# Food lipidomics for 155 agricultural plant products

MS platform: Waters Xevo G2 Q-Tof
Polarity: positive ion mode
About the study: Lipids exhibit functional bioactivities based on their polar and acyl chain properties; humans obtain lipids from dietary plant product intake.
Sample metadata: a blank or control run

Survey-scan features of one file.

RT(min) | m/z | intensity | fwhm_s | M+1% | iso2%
13.11 | 147.932 | 8.4e2 | 2 | - | -
13.11 | 190.956 | 7.0e2 | 3 | - | -
13.13 | 147.930 | 9.1e2 | 5 | - | -
13.16 | 149.931 | 9.2e2 | 5 | - | -
13.16 | 170.130 | 5.7e2 | 3 | - | -
13.20 | 197.002 | 9.7e2 | 4 | - | -
13.21 | 149.934 | 1.1e3 | 5 | - | -
13.23 | 188.958 | 9.5e2 | 9 | - | -
13.24 | 182.985 | 6.5e2 | 4 | - | -
13.25 | 190.959 | 8.7e2 | 14 | - | -
13.28 | 103.956 | 9.1e2 | 4 | - | -
13.28 | 149.931 | 9.8e2 | 9 | - | -
13.30 | 182.989 | 6.5e2 | 5 | - | -
13.30 | 145.987 | 6.2e2 | 1 | - | -
13.32 | 144.983 | 5.0e3 | 17 | - | -
13.35 | 188.957 | 8.2e2 | 3 | - | -
13.39 | 197.000 | 8.4e2 | 5 | - | -
13.41 | 155.975 | 5.9e2 | 9 | - | -
13.42 | 170.130 | 8.2e2 | 5 | - | -
13.45 | 182.984 | 5.8e2 | 8 | - | -
13.46 | 149.934 | 6.2e2 | 2 | - | -
13.46 | 190.958 | 8.6e2 | 2 | - | -
13.46 | 171.144 | 7.9e2 | 2 | - | -
13.47 | 147.932 | 1.0e3 | 11 | - | -
13.48 | 146.981 | 1.9e3 | 14 | - | -
13.49 | 155.973 | 7.8e2 | 3 | - | -
13.52 | 190.960 | 8.3e2 | 2 | - | -
13.55 | 147.934 | 1.0e3 | 6 | - | -
13.57 | 188.959 | 9.4e2 | 11 | - | -
13.63 | 147.932 | 9.8e2 | 6 | - | -
13.65 | 149.931 | 1.0e3 | 11 | - | -
13.66 | 197.000 | 1.1e3 | 1 | - | -
13.66 | 182.986 | 8.3e2 | 5 | 11 | -
13.67 | 190.958 | 1.0e3 | 4 | - | -
13.67 | 170.131 | 6.2e2 | 6 | - | -
13.69 | 197.000 | 8.3e2 | 6 | - | -
13.70 | 146.981 | 1.6e3 | 9 | - | -
13.73 | 190.962 | 7.7e2 | 4 | - | -
13.73 | 170.127 | 5.7e2 | 2 | - | -
13.75 | 147.936 | 6.4e2 | 1 | - | -
13.76 | 149.933 | 6.8e2 | 2 | - | -
13.78 | 170.131 | 6.0e2 | 6 | - | -
13.86 | 190.958 | 8.2e2 | 4 | - | -
13.87 | 147.932 | 9.2e2 | 9 | - | -
13.87 | 170.128 | 5.9e2 | 5 | - | -
13.90 | 188.959 | 9.3e2 | 8 | - | -
13.91 | 155.970 | 7.1e2 | 1 | - | -
13.94 | 182.986 | 6.6e2 | 2 | - | -
13.94 | 149.933 | 8.7e2 | 3 | - | -
13.94 | 197.002 | 6.3e2 | 11 | - | -
13.95 | 171.147 | 6.0e2 | 2 | - | -
13.95 | 182.981 | 6.0e2 | 1 | - | -
13.97 | 147.934 | 8.0e2 | 7 | - | -
13.97 | 149.930 | 9.7e2 | 2 | - | -
13.97 | 190.958 | 8.1e2 | 7 | - | -
13.98 | 103.955 | 6.0e2 | 1 | - | -
13.99 | 170.130 | 6.3e2 | 4 | - | -
14.02 | 197.001 | 5.6e2 | 2 | - | -
14.03 | 146.983 | 9.8e2 | 6 | - | -
14.04 | 139.090 | 5.7e2 | 1 | - | -
14.06 | 147.932 | 1.2e3 | 10 | - | -
14.08 | 190.961 | 8.2e2 | 3 | - | -
14.09 | 170.127 | 9.3e2 | 1 | - | -
14.10 | 146.981 | 9.6e2 | 6 | - | -
14.10 | 149.933 | 9.4e2 | 7 | - | -
14.14 | 188.956 | 6.6e2 | 2 | 13 | -
14.14 | 197.002 | 6.1e2 | 3 | - | -
14.18 | 170.130 | 8.3e2 | 1 | - | -
14.22 | 197.002 | 9.8e2 | 4 | - | -
14.22 | 190.960 | 6.4e2 | 3 | - | -
14.24 | 149.930 | 1.1e3 | 5 | - | -
14.27 | 182.984 | 6.0e2 | 5 | - | -
14.28 | 188.958 | 9.3e2 | 8 | - | -
14.29 | 147.929 | 8.3e2 | 3 | - | -
14.30 | 196.999 | 1.0e3 | 4 | - | -
14.36 | 147.931 | 1.1e3 | 7 | - | -
14.36 | 188.961 | 1.0e3 | 3 | - | -
14.37 | 170.128 | 7.1e2 | 3 | - | -
14.37 | 182.985 | 6.0e2 | 2 | - | -
14.45 | 182.984 | 7.7e2 | 1 | - | -
